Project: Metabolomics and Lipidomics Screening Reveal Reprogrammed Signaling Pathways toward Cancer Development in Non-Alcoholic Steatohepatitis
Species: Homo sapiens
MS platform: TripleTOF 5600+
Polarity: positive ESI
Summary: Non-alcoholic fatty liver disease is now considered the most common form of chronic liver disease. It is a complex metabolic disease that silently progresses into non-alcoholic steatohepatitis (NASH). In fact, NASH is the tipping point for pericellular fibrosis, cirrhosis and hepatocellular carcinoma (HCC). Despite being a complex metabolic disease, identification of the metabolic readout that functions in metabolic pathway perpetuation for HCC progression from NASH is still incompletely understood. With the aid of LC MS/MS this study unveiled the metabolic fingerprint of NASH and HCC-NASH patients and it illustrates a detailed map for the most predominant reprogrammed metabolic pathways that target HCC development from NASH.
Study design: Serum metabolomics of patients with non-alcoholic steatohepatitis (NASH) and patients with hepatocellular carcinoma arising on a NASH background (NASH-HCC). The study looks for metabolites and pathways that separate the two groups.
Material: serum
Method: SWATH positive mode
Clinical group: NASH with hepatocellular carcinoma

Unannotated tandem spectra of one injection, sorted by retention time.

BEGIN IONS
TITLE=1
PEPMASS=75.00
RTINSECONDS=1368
50.015 10
51.024 12
53.003 14
53.039 17
55.056 16
56.050 9
58.867 9
59.050 65
60.045 100
61.042 43
65.037 12
67.055 8
68.050 6
69.046 49
70.065 19
71.052 7
72.046 14
72.082 13
END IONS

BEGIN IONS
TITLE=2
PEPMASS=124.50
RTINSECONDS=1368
59.049 52
65.039 100
67.052 38
72.082 38
77.039 71
78.036 40
79.054 41
81.071 47
91.054 52
93.057 69
106.065 42
108.083 73
109.011 92
109.076 35
114.088 38
118.076 39
120.083 36
122.097 72
END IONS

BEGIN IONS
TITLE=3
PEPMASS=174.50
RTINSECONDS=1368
55.055 24
57.070 15
67.054 14
69.070 30
79.055 14
81.070 15
91.055 10
93.068 16
95.086 18
97.066 12
102.092 14
107.085 15
135.115 34
149.024 16
153.127 24
158.153 100
163.146 23
170.093 12
END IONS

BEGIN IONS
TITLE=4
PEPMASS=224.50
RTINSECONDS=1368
55.054 41
67.053 72
69.068 45
81.068 100
93.068 58
95.084 93
107.083 44
109.099 48
121.099 56
133.098 53
135.114 65
137.130 66
149.022 78
155.141 72
163.147 78
189.161 69
205.156 85
207.173 82
END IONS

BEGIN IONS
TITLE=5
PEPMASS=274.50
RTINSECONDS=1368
55.054 14
57.069 14
67.054 24
69.069 15
81.069 30
95.084 29
109.100 15
121.099 17
123.115 18
133.100 16
135.115 17
137.131 13
149.021 100
155.141 15
245.226 29
251.200 19
263.236 40
270.277 33
END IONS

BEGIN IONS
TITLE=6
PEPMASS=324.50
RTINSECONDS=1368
81.069 30
95.084 30
121.101 21
133.101 26
135.115 20
198.149 21
245.228 20
263.232 51
264.239 21
281.249 100
282.252 49
295.228 26
299.257 21
303.262 20
312.362 23
313.279 34
321.262 61
322.277 26
END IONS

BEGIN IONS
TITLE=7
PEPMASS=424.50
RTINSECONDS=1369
387.325 15
389.340 25
391.351 19
395.330 12
397.342 14
401.338 17
403.354 41
404.363 15
405.371 42
407.340 17
411.324 33
412.325 11
413.340 48
414.341 16
415.355 100
416.360 26
417.347 17
419.342 17
END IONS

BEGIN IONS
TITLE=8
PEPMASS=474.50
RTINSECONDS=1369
263.236 10
391.356 20
397.346 16
405.371 12
415.355 100
416.360 39
417.365 11
431.353 15
433.365 76
434.371 37
449.362 12
451.375 21
457.368 12
459.381 10
465.368 11
467.372 23
469.385 38
470.391 17
END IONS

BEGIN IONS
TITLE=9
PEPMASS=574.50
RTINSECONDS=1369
279.231 31
281.245 42
299.255 16
317.266 25
403.356 20
521.423 18
539.439 21
549.450 19
550.451 18
551.369 27
553.403 16
555.435 26
557.355 16
557.452 100
558.458 59
559.467 42
561.410 20
563.426 32
END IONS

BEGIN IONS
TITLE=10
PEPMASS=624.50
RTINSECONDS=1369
279.235 49
557.456 47
573.452 29
575.469 100
576.473 44
591.464 36
593.481 58
603.412 31
604.455 27
605.422 61
606.434 33
607.440 39
609.470 41
610.182 32
613.434 54
614.433 33
615.461 79
616.464 29
END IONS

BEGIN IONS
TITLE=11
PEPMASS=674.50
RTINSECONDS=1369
439.202 8
495.262 30
496.265 13
551.327 28
552.329 13
607.389 43
608.393 21
609.408 4
650.446 5
651.461 19
652.471 5
653.463 5
662.457 4
663.454 100
664.460 59
665.457 17
666.463 4
670.523 4
END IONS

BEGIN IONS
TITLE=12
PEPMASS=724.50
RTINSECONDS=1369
495.260 15
551.325 17
607.392 28
608.393 20
663.453 100
664.450 45
665.445 18
701.410 58
702.442 15
703.409 18
705.500 17
706.428 16
707.495 17
709.532 25
711.575 16
715.509 21
719.506 15
721.521 19
END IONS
